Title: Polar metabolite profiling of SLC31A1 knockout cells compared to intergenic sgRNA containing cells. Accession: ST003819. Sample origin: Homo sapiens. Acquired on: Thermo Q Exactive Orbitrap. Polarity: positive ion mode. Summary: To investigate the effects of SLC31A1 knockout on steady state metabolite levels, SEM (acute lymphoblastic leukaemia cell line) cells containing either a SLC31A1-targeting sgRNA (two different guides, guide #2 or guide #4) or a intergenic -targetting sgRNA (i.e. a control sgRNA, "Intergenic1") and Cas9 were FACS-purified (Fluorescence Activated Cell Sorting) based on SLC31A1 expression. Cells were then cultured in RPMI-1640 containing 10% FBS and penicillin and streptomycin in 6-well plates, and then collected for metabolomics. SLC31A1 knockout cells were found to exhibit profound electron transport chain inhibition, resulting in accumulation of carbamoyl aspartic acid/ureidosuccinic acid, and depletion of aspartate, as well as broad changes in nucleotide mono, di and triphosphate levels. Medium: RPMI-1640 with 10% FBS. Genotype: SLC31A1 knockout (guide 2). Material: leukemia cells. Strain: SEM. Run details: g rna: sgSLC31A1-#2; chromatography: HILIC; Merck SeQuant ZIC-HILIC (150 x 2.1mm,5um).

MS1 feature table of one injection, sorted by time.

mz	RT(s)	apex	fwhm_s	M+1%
362.073	542	2.6e5	8	-
430.135	542	2.5e5	8	-
149.044	542	1.9e5	12	-
379.030	542	1.9e5	8	-
93.059	542	1.7e5	8	-
135.089	542	1.5e5	7	-
379.043	542	1.5e5	8	-
227.066	542	1.4e5	16	-
117.066	542	1.3e5	33	-
328.186	542	1.2e5	9	-
215.103	542	1.2e5	10	-
263.087	543	3.7e5	12	-
194.066	543	3.6e5	15	-
141.999	543	2.9e5	14	-
134.045	543	2.4e5	10	-
165.081	543	1.9e5	8	-
182.045	543	1.3e5	15	-
174.076	543	1.2e5	17	-
521.120	543	1.2e5	5	-
212.085	544	5.7e5	27	-
293.010	544	5.1e5	16	-
217.129	544	3.1e5	10	-
229.082	544	2.5e5	10	-
303.068	544	2.3e5	15	-
248.076	544	1.6e5	12	-
156.066	544	1.5e5	14	-
211.071	544	1.4e5	20	-
186.076	544	1.3e5	10	-
192.087	545	1.1e6	13	10
231.097	545	6.8e5	16	-
188.103	545	5.8e5	13	-
235.092	545	3.9e5	10	-
275.087	545	3.3e5	17	-
258.060	545	1.5e5	12	-
310.049	545	1.4e5	18	-
154.050	545	1.3e5	16	-
155.045	546	1.1e6	9	-
211.019	546	7.4e5	21	-
261.058	546	7.1e5	10	-
358.071	546	3.6e5	30	-
544.174	546	3.1e5	14	-
176.092	546	3.0e5	33	-
333.106	546	2.9e5	12	-
323.087	546	2.4e5	8	-
370.987	546	2.1e5	13	-
316.059	546	2.0e5	16	-
241.034	546	1.9e5	9	-
226.993	546	1.9e5	21	-
265.103	546	1.7e5	13	-
180.087	546	1.7e5	13	-
101.017	546	1.4e5	22	-
205.082	546	1.4e5	21	-
194.102	546	1.3e5	13	-
259.092	546	1.3e5	16	-
212.016	546	1.2e5	9	-
371.041	547	5.9e5	15	14
250.092	547	3.6e5	14	-
333.102	547	2.9e5	12	-
270.054	547	2.8e5	15	-
258.054	547	2.3e5	21	-
212.109	547	1.8e5	8	-
237.108	547	1.7e5	12	-
278.124	547	1.3e5	14	-
411.063	547	1.2e5	10	-
216.098	547	1.2e5	9	-
228.123	547	1.1e5	25	-
164.055	547	1.1e5	12	-
231.047	549	7.0e5	8	-
280.102	549	6.5e5	16	-
119.045	549	6.4e5	13	-
250.051	549	4.7e5	15	-
377.050	549	2.9e5	21	-
222.097	549	2.7e5	13	-
339.107	549	2.3e5	7	-
377.202	549	2.0e5	9	-
194.052	549	1.9e5	10	-
185.092	549	1.8e5	38	-
502.136	549	1.6e5	6	-
296.085	549	1.3e5	17	-
319.063	549	1.3e5	12	-
72.081	550	5.8e5	7	-
559.157	550	4.0e5	8	-
345.076	550	3.4e5	8	-
192.040	550	3.1e5	7	-
370.052	550	2.0e5	10	-
381.145	550	2.0e5	12	-
230.113	550	2.0e5	12	-
326.012	550	1.6e5	8	-
223.071	550	1.4e5	10	-
312.092	550	1.3e5	18	-
329.145	550	1.3e5	12	-
566.155	550	1.3e5	7	-
289.103	550	1.2e5	9	-
191.066	550	1.2e5	10	-
189.123	551	1.5e5	25	-
517.120	551	1.4e5	7	-
374.130	551	1.3e5	7	-
123.055	552	9.1e5	6	-
426.047	552	5.8e5	10	-
132.102	553	1.5e5	15	-
147.069	554	1.2e6	12	-
130.088	554	6.9e5	6	-
229.118	554	3.0e5	13	-
147.065	554	2.8e5	12	-
524.058	554	2.1e5	9	-
316.127	554	1.6e5	9	-
160.097	554	1.3e5	17	-
136.062	556	7.9e5	18	-
428.036	556	2.8e5	12	-
127.087	556	1.2e5	42	-
130.043	557	8.9e5	15	-
191.040	557	7.0e5	9	-
123.040	557	5.2e5	59	-
272.171	557	2.1e5	22	-
85.048	558	9.2e5	12	-
542.068	558	6.1e5	9	-
151.048	558	6.1e5	12	-
185.032	558	4.7e5	12	-
358.164	558	4.3e5	9	-
686.095	558	3.4e5	9	-
152.032	558	3.2e5	12	-
73.789	558	2.7e5	10	-
304.161	558	2.4e5	10	-
110.027	558	2.1e5	13	-
135.102	558	1.9e5	43	-
137.035	558	1.6e5	14	-
280.038	558	1.4e5	30	-
293.145	559	5.9e5	8	-
85.052	559	3.0e5	12	-
112.039	559	2.9e5	15	-
80.049	559	2.4e5	15	-
315.114	559	2.1e5	6	-
82.065	559	1.7e5	9	-
157.170	559	1.3e5	21	-
235.634	560	7.7e5	10	38
190.118	560	2.1e5	14	-
85.028	560	1.9e5	15	-
315.127	560	1.8e5	7	-
145.134	560	1.5e5	14	-
124.040	560	1.3e5	25	-
130.011	561	1.1e6	12	-
147.030	561	9.6e5	12	-
225.053	561	5.8e5	14	-
195.122	561	1.3e5	22	-
220.081	562	5.8e5	13	-
130.091	562	4.3e5	12	-
170.096	562	1.6e5	25	-
296.050	562	1.3e5	22	-
163.075	562	1.3e5	45	-
169.986	564	7.3e5	13	-
147.122	564	5.7e5	12	-
130.067	564	2.1e5	12	-
259.092	564	1.9e5	17	-
75.031	564	1.1e5	12	-
148.004	565	5.9e5	10	-
167.048	565	5.3e5	10	-
329.005	565	3.6e5	724	-
130.012	565	3.5e5	6	-
251.036	565	2.9e5	7	-
213.037	565	1.9e5	10	-
290.269	565	1.8e5	52	-
243.097	565	1.7e5	35	-
125.107	565	1.6e5	17	-
163.050	565	1.5e5	14	-
316.982	565	1.4e5	9	-
133.057	565	1.4e5	17	-
217.107	565	1.3e5	21	-
329.193	565	1.3e5	6	-
143.048	565	1.2e5	6	-
173.044	566	7.9e5	10	-
389.177	566	2.1e5	9	-
398.032	566	2.0e5	8	-
280.045	566	1.8e5	7	-
191.055	566	1.5e5	10	-
224.128	566	1.4e5	23	-
270.054	566	1.3e5	21	-
185.960	566	1.3e5	15	-
277.179	566	1.2e5	23	-
203.102	566	1.2e5	21	-
212.014	566	1.2e5	7	-
228.098	566	1.2e5	17	-
129.102	567	2.0e5	20	-
108.011	567	1.7e5	10	-
161.044	567	1.6e5	7	-
134.058	567	1.6e5	7	-
173.136	567	1.3e5	21	-
116.034	568	7.8e5	10	-
473.119	568	7.6e5	10	17
212.105	568	3.0e5	21	-
157.061	568	2.2e5	14	-
171.017	568	2.1e5	13	-
208.081	568	1.6e5	17	-
176.103	568	1.5e5	15	-
268.102	568	1.4e5	16	-
344.065	568	1.4e5	9	-
141.066	568	1.2e5	10	-
211.038	568	1.2e5	8	-
88.039	569	3.1e5	9	-
177.025	569	2.4e5	13	-
74.024	569	1.9e5	9	-
